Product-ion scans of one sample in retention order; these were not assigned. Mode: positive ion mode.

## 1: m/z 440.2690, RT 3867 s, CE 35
peak_mz  Abundance [%]
422.497  100
421.745  75
420.200  22
419.447  51
412.937  10
405.434  9
404.256  11
395.214  21
386.997  21
383.088  5
382.401  16
380.227  21
366.264  22
357.398  10
353.368  21
329.185  10
311.301  11
296.252  9
279.072  14
277.322  13
247.073  8
226.897  19
225.182  12
207.052  9
181.184  7
158.973  5
139.063  10
131.986  19

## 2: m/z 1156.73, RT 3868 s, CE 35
peak_mz  Abundance [%]
1076.097  38
1073.691  15
997.482  100
538.105  17

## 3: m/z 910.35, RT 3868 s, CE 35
peak_mz  Abundance [%]
899.151  13
896.740  100
874.412  42
865.461  15
856.176  23
838.902  25
755.533  27
742.458  8
690.658  4
665.182  10
586.460  2

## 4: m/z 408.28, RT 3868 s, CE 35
peak_mz  Abundance [%]
391.295  97
390.218  100
378.664  13
373.173  8
372.260  37
359.375  27
358.723  11
357.075  11
356.050  19
355.366  31
351.389  10
341.030  23
333.234  9
314.944  13
297.216  17
255.062  26
227.279  10
209.035  7
183.065  21
126.924  6

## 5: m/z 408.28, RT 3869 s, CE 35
peak_mz  Abundance [%]
405.104  5
391.203  51
390.224  100
378.699  13
373.215  13
371.885  12
358.918  22
355.389  4
350.232  9
341.301  31
339.268  13
337.271  17
322.371  13
320.291  13
299.236  15
281.258  15
271.238  5
264.958  5
247.210  9
238.876  8
228.819  7
201.057  10
195.042  8
187.031  7
144.962  6
137.132  6
125.067  5
122.920  5

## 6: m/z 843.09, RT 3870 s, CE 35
peak_mz  Abundance [%]
839.394  8
825.692  33
823.000  8
802.889  58
744.754  34
643.815  100
609.164  22
549.539  33
442.934  23

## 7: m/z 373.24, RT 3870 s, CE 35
peak_mz  Abundance [%]
365.849  22
355.394  100
345.283  7
338.366  4
332.169  4
329.286  8
326.078  7
323.193  4
313.178  7
311.271  9
310.305  4
301.082  5
284.983  10
283.118  8
281.254  21
279.187  27
268.000  4
257.145  7
256.238  6
220.935  7
200.941  4
189.025  7
186.230  4
169.161  6
167.118  4
160.887  5
116.992  4
114.076  9

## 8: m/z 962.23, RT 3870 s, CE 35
peak_mz  Abundance [%]
922.689  99
922.086  100
307.568  33
271.170  27

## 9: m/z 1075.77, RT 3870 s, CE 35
peak_mz  Abundance [%]
711.641  100
492.459  65

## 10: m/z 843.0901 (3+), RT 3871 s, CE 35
peak_mz  Abundance [%]
1999.380  55
1996.085  5
1994.495  4
1990.643  6
1989.436  10
1987.760  5
1984.079  82
1982.913  100
1981.693  5
1979.667  6
1973.930  3
1973.254  5
1971.468  34
1970.332  14
1968.471  4
1967.058  75
1961.858  9
1961.050  63
1952.345  4
1951.495  3
1944.245  17
1940.376  5
1932.689  4
1922.707  12
1897.559  4
1894.735  7
1872.353  4
1811.672  5

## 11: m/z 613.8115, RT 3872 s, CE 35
peak_mz  Abundance [%]
596.372  64
595.158  27
590.214  25
578.292  31
519.483  49
514.029  100
383.117  27

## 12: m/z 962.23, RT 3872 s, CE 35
peak_mz  Abundance [%]
944.690  25
813.186  18
761.670  74
725.794  100
716.440  9
632.807  21
593.535  15

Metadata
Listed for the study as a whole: food metagenome, blank sample
MS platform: LTQ-FT (Thermo Fisher Scientific)
Run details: organism: food metagenome; food: Liquid milk
Dataset: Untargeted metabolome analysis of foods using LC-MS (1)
